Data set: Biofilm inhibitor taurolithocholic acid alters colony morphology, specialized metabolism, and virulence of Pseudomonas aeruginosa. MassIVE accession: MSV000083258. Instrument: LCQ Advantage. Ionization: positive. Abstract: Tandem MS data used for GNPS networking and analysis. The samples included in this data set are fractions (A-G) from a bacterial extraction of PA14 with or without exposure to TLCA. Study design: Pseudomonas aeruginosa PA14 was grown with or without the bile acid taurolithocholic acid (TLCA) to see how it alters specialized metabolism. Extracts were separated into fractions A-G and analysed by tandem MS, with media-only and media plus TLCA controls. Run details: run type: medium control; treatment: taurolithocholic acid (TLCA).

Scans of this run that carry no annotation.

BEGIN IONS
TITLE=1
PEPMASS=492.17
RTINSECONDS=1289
411.36 999
380.51 639
410.34 570
266.72 490
456.23 439
378.88 434
283.40 419
474.28 384
267.51 377
329.75 368
END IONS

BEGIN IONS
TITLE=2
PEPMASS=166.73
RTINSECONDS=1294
149.00 999
120.03 483
134.67 235
148.34 167
151.59 161
152.61 136
120.96 101
166.45 73
130.68 58
73.86 55
END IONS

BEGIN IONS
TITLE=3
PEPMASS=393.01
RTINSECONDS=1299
148.99 999
279.78 628
149.98 601
166.77 545
278.71 297
167.82 258
261.53 122
163.02 97
260.51 61
150.85 59
END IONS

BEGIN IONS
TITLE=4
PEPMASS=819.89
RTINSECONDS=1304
712.37 999
809.71 743
524.89 660
773.06 602
735.12 507
689.53 498
412.93 441
731.10 413
690.17 311
491.71 307
END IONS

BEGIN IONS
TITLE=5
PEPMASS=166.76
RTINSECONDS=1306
149.00 999
119.91 293
134.74 221
123.77 74
138.70 39
150.66 36
163.03 27
166.66 23
164.92 23
152.70 23
END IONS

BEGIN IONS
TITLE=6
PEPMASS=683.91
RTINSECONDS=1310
358.44 999
428.78 730
354.91 241
284.71 122
372.66 121
630.37 104
342.28 102
238.52 100
666.34 77
324.68 70
END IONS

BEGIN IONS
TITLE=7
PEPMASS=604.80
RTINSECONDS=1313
549.12 999
595.01 871
478.21 635
493.09 381
464.35 354
415.79 344
425.78 293
509.47 281
476.17 241
563.61 231
END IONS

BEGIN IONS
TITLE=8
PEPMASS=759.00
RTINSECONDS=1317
298.51 999
358.58 458
428.77 432
502.77 374
281.02 304
312.48 271
503.63 200
266.93 189
297.35 165
282.63 153
END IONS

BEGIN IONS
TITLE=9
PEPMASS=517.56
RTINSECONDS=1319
500.69 999
365.98 354
454.88 332
323.90 292
499.30 284
418.76 272
310.39 249
375.56 223
508.14 189
468.90 179
END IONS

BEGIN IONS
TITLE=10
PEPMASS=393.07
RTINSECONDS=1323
149.00 999
279.74 601
149.99 582
166.76 499
278.79 343
167.74 189
260.97 95
150.90 72
280.57 59
261.77 58
END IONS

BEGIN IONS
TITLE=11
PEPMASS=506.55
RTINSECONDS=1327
369.94 999
368.29 615
401.29 586
187.08 401
390.71 381
164.65 359
266.39 342
487.89 219
426.33 185
417.16 153
END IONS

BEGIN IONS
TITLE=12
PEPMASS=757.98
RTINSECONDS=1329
298.26 999
312.62 383
502.78 304
354.93 259
358.82 224
414.81 213
358.16 179
296.74 137
678.29 120
385.63 115
END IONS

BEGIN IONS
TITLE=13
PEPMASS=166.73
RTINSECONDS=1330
148.91 999
119.87 244
149.76 102
104.89 61
150.66 50
134.49 41
129.71 22
162.90 22
END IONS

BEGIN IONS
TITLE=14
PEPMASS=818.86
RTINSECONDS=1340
819.13 999
475.79 688
804.90 640
771.73 473
631.09 341
737.72 235
733.54 215
589.16 203
502.98 172
447.12 145
END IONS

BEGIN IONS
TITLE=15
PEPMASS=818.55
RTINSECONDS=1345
506.65 999
622.75 950
637.16 731
801.46 696
747.17 692
513.94 660
780.91 567
619.88 419
664.65 368
703.99 321
END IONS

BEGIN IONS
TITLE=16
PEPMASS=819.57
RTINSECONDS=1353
536.96 999
772.84 780
671.42 713
803.20 701
790.37 639
799.75 629
720.69 624
507.94 542
417.13 529
508.68 503
END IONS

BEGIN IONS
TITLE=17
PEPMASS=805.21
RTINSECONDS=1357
413.04 999
414.05 973
769.26 113
723.12 106
759.28 78
510.90 61
588.14 60
601.54 59
518.54 54
805.42 44
END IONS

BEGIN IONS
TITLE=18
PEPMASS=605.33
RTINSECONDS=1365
594.96 999
425.67 549
369.59 418
549.35 354
482.91 240
463.92 184
477.95 157
313.47 155
493.14 134
596.03 134
END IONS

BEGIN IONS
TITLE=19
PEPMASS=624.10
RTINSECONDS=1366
294.83 999
520.56 634
442.23 330
483.51 285
312.50 225
576.97 178
222.63 155
368.13 149
503.34 147
224.66 140
END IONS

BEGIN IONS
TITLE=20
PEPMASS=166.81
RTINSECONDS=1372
148.96 999
152.71 152
119.96 149
133.86 105
162.47 100
121.16 46
163.22 29
134.77 27
END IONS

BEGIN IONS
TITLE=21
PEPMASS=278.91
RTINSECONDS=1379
166.76 999
149.03 449
204.53 229
180.44 79
272.63 73
222.78 65
190.55 50
120.67 37
279.14 23
242.89 21
END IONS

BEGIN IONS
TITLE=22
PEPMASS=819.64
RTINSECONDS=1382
623.62 999
502.44 669
755.72 634
429.40 623
692.83 548
720.87 417
468.23 372
684.94 357
282.53 266
773.12 232
END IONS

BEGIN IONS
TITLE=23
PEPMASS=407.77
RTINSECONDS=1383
329.69 999
370.73 834
278.76 617
384.17 529
390.04 471
148.89 449
294.45 448
393.92 413
388.97 336
282.56 219
END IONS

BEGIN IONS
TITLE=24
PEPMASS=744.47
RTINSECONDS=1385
726.22 999
680.11 553
631.42 530
699.07 387
546.56 234
550.10 222
294.65 196
496.48 183
375.97 181
698.33 151
END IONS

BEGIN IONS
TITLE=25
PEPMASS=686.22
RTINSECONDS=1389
573.15 999
604.31 537
574.11 373
334.43 307
605.53 246
366.04 143
358.32 130
366.80 116
603.21 105
684.48 102
END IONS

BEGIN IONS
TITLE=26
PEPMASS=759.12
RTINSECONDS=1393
298.55 999
502.85 381
428.79 335
358.72 267
281.09 265
358.12 226
503.73 154
429.84 124
414.75 122
344.55 115
END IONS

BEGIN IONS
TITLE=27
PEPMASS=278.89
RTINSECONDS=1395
166.70 999
148.95 518
204.57 424
279.02 105
106.53 86
90.35 61
247.15 51
222.59 46
266.71 45
104.69 31
END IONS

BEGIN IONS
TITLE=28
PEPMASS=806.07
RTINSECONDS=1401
414.06 999
415.17 460
413.09 398
759.37 92
731.99 78
488.84 77
432.88 73
588.63 70
782.99 67
659.04 58
END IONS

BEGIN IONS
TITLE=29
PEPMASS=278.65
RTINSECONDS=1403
204.85 999
166.68 862
262.33 755
264.02 592
218.79 405
266.78 275
214.62 259
150.98 252
261.01 238
237.90 215
END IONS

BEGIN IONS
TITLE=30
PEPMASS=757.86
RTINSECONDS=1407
298.47 999
506.48 296
358.50 291
414.93 272
502.83 254
357.73 217
637.38 204
372.54 186
280.90 182
609.33 181
END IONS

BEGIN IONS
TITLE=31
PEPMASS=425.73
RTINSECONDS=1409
346.65 999
396.23 942
341.59 504
364.96 398
342.68 330
230.07 296
378.95 278
336.05 231
340.62 216
327.00 154
END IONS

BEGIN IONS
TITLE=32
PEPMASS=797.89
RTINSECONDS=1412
797.58 999
761.14 769
665.84 444
587.33 341
777.30 263
736.42 255
779.97 188
END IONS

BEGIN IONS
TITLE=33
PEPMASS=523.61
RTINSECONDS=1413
396.65 999
410.86 718
300.92 617
384.90 617
479.73 536
411.97 436
354.41 372
473.98 339
506.11 325
324.18 318
END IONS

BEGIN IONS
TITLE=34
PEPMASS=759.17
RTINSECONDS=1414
298.53 999
428.63 429
358.53 373
502.71 367
280.92 286
312.54 249
282.63 200
503.90 136
296.85 125
354.83 109
END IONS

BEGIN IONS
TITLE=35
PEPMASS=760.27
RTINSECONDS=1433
298.55 999
299.59 822
360.44 340
300.60 309
358.42 254
428.83 253
359.49 251
430.60 242
503.64 214
504.78 214
END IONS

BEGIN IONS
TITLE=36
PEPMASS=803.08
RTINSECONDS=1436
721.08 999
803.41 591
720.37 480
645.56 433
713.69 428
689.31 170
690.17 162
458.38 114
729.29 113
491.90 72
END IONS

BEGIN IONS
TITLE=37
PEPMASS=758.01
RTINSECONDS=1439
298.47 999
358.54 590
428.59 334
282.56 333
280.93 300
502.91 300
312.77 263
266.95 207
344.69 191
445.80 176
END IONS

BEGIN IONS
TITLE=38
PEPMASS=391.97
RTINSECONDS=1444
148.99 999
278.73 691
166.75 549
260.38 173
180.73 69
149.84 60
162.95 32
259.51 26
279.84 22
END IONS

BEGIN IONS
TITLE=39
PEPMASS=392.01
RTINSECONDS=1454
148.97 999
278.76 756
166.78 505
260.54 181
279.70 61
162.94 38
180.62 38
150.02 36
166.15 35
259.53 34
END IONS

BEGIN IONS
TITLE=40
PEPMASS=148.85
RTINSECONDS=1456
116.67 999
148.49 299
134.59 188
129.54 181
130.48 176
133.45 129
89.52 74
102.53 44
END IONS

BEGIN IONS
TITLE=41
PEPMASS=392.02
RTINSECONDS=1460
149.01 999
278.73 603
166.77 566
260.45 157
180.73 57
163.03 38
112.60 33
279.76 30
120.84 23
278.07 23
END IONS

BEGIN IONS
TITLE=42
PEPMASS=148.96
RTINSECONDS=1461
116.63 999
134.55 438
129.75 264
115.92 118
148.97 80
92.96 68
101.76 43
85.22 42
133.82 35
72.88 24
END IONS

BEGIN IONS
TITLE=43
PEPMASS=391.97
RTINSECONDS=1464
149.00 999
278.77 609
166.75 476
260.44 161
278.03 53
163.15 49
180.73 48
150.19 43
112.65 31
164.91 24
END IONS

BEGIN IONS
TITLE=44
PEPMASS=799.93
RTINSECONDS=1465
650.73 999
449.68 850
651.70 637
768.04 603
799.93 533
767.17 442
721.44 402
738.40 367
695.20 328
730.73 179
END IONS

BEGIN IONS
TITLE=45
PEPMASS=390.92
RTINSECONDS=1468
149.01 999
278.74 691
166.73 483
260.01 89
180.75 64
260.65 62
112.58 51
162.99 39
END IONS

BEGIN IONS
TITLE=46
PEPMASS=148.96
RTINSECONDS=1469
116.63 999
134.45 129
129.85 51
107.09 48
105.02 23
73.02 23
102.57 21
END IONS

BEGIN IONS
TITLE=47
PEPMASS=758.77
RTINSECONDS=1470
298.42 999
358.57 574
502.76 573
428.77 427
280.93 409
414.83 203
312.64 169
282.53 159
372.56 138
266.85 116
END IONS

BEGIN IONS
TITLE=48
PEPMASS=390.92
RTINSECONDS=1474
149.00 999
278.70 779
166.75 682
260.35 159
162.94 50
112.46 33
180.80 24
END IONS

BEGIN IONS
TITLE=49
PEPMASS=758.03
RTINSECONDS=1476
298.34 999
502.80 426
266.90 344
344.40 330
428.93 242
482.62 228
312.46 226
676.81 224
282.63 194
280.84 179
END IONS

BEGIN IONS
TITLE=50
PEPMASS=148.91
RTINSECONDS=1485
116.68 999
129.87 175
148.65 153
134.52 113
72.73 57
84.93 42
87.81 34
128.67 28
115.93 27
END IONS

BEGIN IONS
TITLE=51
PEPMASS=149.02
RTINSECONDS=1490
116.64 999
129.87 208
134.65 165
100.73 72
148.94 65
86.59 40
101.89 35
105.66 30
117.67 28
END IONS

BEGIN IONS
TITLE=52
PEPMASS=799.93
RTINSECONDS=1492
763.59 999
681.89 811
440.58 721
615.41 591
651.22 490
573.77 252
667.46 241
781.15 225
503.15 196
754.21 186
END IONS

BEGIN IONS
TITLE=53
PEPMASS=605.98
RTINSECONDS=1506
595.04 999
549.34 749
493.15 578
425.73 397
596.04 281
482.91 193
437.05 120
313.75 88
369.71 83
348.75 70
END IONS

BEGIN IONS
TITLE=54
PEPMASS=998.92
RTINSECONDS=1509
998.55 999
996.20 342
666.21 237
END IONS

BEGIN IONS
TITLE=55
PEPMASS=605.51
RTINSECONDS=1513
493.10 999
595.07 841
549.29 670
425.72 469
482.93 186
596.04 162
313.46 143
437.03 89
370.67 86
369.61 85
END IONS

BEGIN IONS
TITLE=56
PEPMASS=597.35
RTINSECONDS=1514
579.09 999
417.57 919
466.77 770
541.30 652
354.47 545
298.01 432
498.50 372
361.62 314
305.86 268
454.62 245
END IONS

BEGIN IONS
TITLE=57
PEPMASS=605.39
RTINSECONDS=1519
595.07 999
493.14 463
425.63 340
549.21 323
369.79 319
482.84 146
313.97 81
248.61 66
418.49 63
409.99 60
END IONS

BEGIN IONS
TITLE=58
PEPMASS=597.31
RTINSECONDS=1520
417.63 999
579.06 767
305.60 735
466.69 644
484.19 583
361.52 581
249.59 550
354.63 480
480.27 469
541.04 467
END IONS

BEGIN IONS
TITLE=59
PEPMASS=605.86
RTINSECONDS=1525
595.04 999
549.34 787
493.06 690
425.63 475
596.06 233
482.90 223
369.75 190
426.26 175
493.69 148
362.44 108
END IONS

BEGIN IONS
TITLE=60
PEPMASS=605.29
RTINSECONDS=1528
595.07 999
549.20 611
493.01 470
425.73 238
369.60 211
482.91 210
436.82 178
493.63 160
596.08 113
306.57 104
END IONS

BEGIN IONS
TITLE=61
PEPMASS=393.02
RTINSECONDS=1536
148.98 999
279.73 570
150.00 445
166.85 431
278.69 325
167.82 166
260.44 150
261.45 144
280.86 129
150.99 82
END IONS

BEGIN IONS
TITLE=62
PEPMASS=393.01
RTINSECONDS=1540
149.03 999
279.78 590
150.07 504
166.72 394
278.81 328
261.47 229
167.66 187
260.39 150
280.77 67
181.72 45
END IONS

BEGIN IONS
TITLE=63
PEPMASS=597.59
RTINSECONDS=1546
361.61 999
578.92 849
541.25 552
354.64 542
498.36 522
417.91 516
305.64 460
466.66 456
353.63 403
580.04 370
END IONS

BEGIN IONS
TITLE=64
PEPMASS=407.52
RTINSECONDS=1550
166.60 999
148.87 713
278.57 614
388.64 412
260.49 320
258.10 228
128.87 225
164.93 221
390.47 164
243.76 147
END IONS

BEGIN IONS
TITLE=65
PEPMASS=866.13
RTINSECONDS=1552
475.00 999
506.66 677
505.91 561
492.49 353
334.67 320
491.86 269
504.52 112
362.83 108
380.45 97
379.53 80
END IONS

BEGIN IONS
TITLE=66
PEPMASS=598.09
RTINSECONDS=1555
579.05 999
361.64 726
498.58 529
417.80 512
541.29 507
305.62 432
484.97 411
580.25 396
386.40 383
466.82 377
END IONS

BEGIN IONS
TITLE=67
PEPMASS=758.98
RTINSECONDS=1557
298.63 999
428.78 516
502.75 451
358.43 401
312.61 316
280.99 255
282.56 188
297.89 177
354.82 167
266.62 136
END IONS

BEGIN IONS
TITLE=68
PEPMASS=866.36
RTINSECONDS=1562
506.42 999
474.97 784
491.89 295
334.67 171
505.42 168
492.70 96
316.85 95
352.50 94
490.55 89
366.53 65
END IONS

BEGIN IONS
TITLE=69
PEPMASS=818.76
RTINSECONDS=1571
702.09 999
458.51 501
799.94 442
610.67 438
787.78 413
700.28 403
589.17 395
773.34 386
531.73 332
730.40 271
END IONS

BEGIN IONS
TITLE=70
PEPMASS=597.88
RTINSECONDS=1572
579.02 999
417.63 627
354.78 425
466.96 396
541.18 369
298.64 356
305.85 330
361.72 318
485.44 252
249.85 250
END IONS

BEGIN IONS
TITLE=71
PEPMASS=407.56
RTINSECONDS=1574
149.02 999
166.81 879
278.62 718
294.70 467
379.29 252
276.85 195
203.00 146
289.08 48
END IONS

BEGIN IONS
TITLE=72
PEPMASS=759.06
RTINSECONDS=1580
298.45 999
428.88 481
502.82 462
358.42 309
312.53 190
280.94 169
414.80 132
282.44 116
299.55 104
266.95 94
END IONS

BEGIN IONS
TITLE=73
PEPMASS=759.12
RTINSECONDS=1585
298.51 999
502.76 425
358.53 359
312.61 335
281.01 300
428.84 194
299.49 178
414.81 150
266.84 139
296.63 94
END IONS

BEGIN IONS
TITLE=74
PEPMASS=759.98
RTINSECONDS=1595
298.53 999
503.86 426
299.55 412
502.94 301
358.55 283
373.61 228
359.53 225
280.91 216
428.81 195
313.55 188
END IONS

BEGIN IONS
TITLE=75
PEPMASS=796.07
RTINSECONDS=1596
679.29 999
439.80 353
665.39 328
531.58 243
796.30 228
723.29 128
587.02 89
776.75 53
END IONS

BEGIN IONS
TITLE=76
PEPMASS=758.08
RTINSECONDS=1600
298.62 999
296.86 410
344.61 327
502.76 304
415.03 247
312.42 226
356.62 218
354.69 203
428.82 187
695.20 187
END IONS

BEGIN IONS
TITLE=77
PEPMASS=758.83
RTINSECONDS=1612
298.49 999
502.72 743
358.56 464
428.86 418
312.62 375
280.98 374
414.81 264
296.90 175
248.85 146
282.37 137
END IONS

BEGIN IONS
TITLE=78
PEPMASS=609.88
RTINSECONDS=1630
354.84 999
284.70 399
386.45 278
298.35 216
373.47 145
312.76 117
302.51 96
282.91 94
429.81 76
488.80 74
END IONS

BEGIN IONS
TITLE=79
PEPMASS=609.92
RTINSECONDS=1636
354.83 999
284.62 387
298.53 234
386.38 209
238.62 102
553.30 86
268.83 78
266.89 75
370.73 74
282.67 73
END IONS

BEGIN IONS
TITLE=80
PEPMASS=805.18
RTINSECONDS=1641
413.17 999
414.07 912
474.12 100
END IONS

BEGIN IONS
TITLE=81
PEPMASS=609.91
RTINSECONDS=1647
354.85 999
386.42 173
445.65 142
298.32 125
284.68 115
414.89 100
327.16 90
267.09 83
601.15 41
312.70 39
END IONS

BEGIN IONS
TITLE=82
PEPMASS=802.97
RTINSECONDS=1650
646.24 999
738.23 673
502.59 536
564.49 494
385.10 428
397.39 377
690.63 283
673.63 278
785.49 244
723.22 177
END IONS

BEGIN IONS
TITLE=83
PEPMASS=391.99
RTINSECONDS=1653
149.02 999
278.76 693
166.77 454
260.44 196
112.57 44
162.95 43
180.76 38
149.87 21
END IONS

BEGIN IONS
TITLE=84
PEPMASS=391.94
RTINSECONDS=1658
148.99 999
278.71 660
166.73 477
260.53 128
163.02 76
180.82 34
259.77 32
112.70 30
149.81 23
END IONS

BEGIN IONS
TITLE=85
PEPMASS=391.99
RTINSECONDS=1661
149.00 999
278.75 719
166.75 562
260.37 163
180.71 64
277.88 53
162.89 43
112.57 30
279.82 22
END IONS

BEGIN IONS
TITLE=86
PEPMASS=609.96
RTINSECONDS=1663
354.83 999
284.71 537
370.62 285
386.55 203
298.64 177
266.92 103
355.59 85
316.33 83
268.78 81
489.03 75
END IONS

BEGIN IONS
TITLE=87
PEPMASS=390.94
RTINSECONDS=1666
149.01 999
278.75 635
166.74 551
260.44 115
112.72 38
163.00 36
148.39 20
END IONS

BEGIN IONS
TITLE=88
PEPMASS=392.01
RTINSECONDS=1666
148.99 999
278.71 673
166.76 501
260.48 153
180.74 45
163.04 44
259.26 23
END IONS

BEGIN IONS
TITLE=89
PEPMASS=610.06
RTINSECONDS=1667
354.87 999
386.50 439
284.76 366
298.64 256
238.53 146
268.92 121
603.14 96
284.14 93
488.76 78
313.62 71
END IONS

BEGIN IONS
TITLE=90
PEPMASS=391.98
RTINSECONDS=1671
149.00 999
278.73 775
166.77 532
260.49 169
180.68 62
112.64 41
166.16 27
149.99 26
162.99 23
259.69 21
END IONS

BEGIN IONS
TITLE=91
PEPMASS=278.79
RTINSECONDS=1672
166.74 999
148.90 454
166.09 152
263.83 115
250.09 64
252.57 35
END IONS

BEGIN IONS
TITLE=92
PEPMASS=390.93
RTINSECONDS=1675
149.00 999
278.74 634
166.71 535
260.54 144
112.66 56
162.94 34
277.63 31
180.65 29
END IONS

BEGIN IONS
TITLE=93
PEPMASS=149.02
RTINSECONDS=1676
116.64 999
133.78 187
72.12 160
134.40 135
72.74 98
88.83 83
END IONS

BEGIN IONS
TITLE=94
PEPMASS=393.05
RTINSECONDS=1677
149.03 999
279.79 736
150.06 446
166.73 437
278.79 424
167.74 326
261.44 170
180.81 126
151.09 97
280.76 88
END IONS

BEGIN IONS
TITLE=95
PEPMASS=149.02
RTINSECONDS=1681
116.62 999
129.87 396
115.69 283
89.42 155
END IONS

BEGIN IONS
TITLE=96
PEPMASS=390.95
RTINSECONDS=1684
149.02 999
278.74 640
166.70 565
260.48 172
180.70 39
112.67 33
162.93 31
258.79 25
278.07 24
END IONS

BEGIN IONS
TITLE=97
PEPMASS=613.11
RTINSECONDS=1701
574.80 999
356.93 824
267.65 774
498.23 749
436.74 672
462.94 593
298.89 548
462.16 508
498.90 502
200.48 424
END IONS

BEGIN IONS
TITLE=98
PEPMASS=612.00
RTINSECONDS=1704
356.86 999
284.70 385
354.78 346
355.87 285
300.64 171
286.73 119
298.53 111
388.83 94
344.92 78
351.16 73
END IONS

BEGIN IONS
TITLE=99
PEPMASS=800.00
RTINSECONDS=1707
782.30 999
686.79 909
724.44 882
755.02 689
582.22 641
727.06 606
735.44 439
673.46 417
739.38 322
771.99 255
END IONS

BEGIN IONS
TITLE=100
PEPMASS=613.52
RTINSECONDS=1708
356.91 999
355.89 966
357.80 912
417.56 741
498.73 684
595.14 554
463.00 512
575.13 398
361.90 378
461.79 376
END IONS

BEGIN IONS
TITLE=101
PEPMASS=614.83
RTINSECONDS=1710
569.02 999
456.87 543
419.25 449
483.09 364
571.00 301
390.80 270
570.13 233
356.70 227
278.89 224
455.86 186
END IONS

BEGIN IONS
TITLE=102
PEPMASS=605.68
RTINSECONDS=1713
595.03 999
549.29 672
492.96 414
596.27 212
482.85 200
410.33 192
418.23 179
425.72 172
306.58 164
493.72 146
END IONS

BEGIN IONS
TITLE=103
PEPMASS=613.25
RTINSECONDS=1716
462.93 999
574.91 692
432.87 387
476.87 362
356.03 321
403.24 291
357.03 266
368.45 242
354.75 228
357.83 213
END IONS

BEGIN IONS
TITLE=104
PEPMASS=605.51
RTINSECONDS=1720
595.04 999
493.14 401
549.14 284
482.96 219
596.02 145
418.20 120
363.00 93
361.29 76
410.55 68
425.51 63
END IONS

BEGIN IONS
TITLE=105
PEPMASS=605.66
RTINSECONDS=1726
595.06 999
596.02 308
549.08 303
493.01 301
549.70 240
418.49 180
482.92 177
493.66 164
410.65 156
362.04 139
END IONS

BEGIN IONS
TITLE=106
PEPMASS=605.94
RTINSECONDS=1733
594.97 999
493.22 416
549.24 374
483.04 239
596.04 223
306.32 145
410.14 135
418.33 91
369.67 88
362.07 79
END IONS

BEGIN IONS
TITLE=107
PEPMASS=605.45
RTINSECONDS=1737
595.05 999
493.10 363
549.15 310
549.78 259
482.68 201
595.94 155
483.77 107
410.39 80
362.49 73
369.79 73
END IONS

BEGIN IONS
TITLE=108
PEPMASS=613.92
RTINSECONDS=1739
462.80 999
498.59 937
574.94 803
499.77 408
377.26 401
386.85 382
356.85 330
355.94 260
367.57 235
257.81 191
END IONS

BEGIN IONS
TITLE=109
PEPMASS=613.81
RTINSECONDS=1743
575.02 999
462.72 631
356.78 442
355.80 418
361.93 313
499.22 232
386.75 221
463.97 211
354.76 193
610.95 188
END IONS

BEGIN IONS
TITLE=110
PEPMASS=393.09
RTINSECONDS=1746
149.03 999
279.80 687
166.73 546
150.03 492
167.74 384
278.74 191
261.48 188
150.98 102
260.09 92
280.94 89
END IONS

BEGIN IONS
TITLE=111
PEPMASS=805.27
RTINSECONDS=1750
413.07 999
414.10 995
787.18 129
701.38 73
754.62 63
730.03 24
300.75 22
END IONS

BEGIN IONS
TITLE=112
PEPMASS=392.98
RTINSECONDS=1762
149.01 999
279.77 578
166.82 479
149.99 444
278.83 251
167.77 207
261.58 160
280.66 67
166.03 64
260.32 44
END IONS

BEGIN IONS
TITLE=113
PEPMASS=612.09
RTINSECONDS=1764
356.87 999
354.84 723
355.94 532
286.71 470
284.80 302
372.63 214
299.53 209
298.50 187
416.77 168
388.41 164
END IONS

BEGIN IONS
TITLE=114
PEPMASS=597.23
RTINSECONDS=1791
298.33 999
579.11 791
354.62 506
595.64 349
186.26 343
372.41 257
591.63 179
410.64 171
552.65 171
467.65 121
END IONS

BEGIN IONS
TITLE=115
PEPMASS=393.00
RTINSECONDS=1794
149.06 999
150.03 555
166.77 534
279.76 428
278.73 399
167.77 250
261.38 240
260.42 170
280.79 141
151.03 68
END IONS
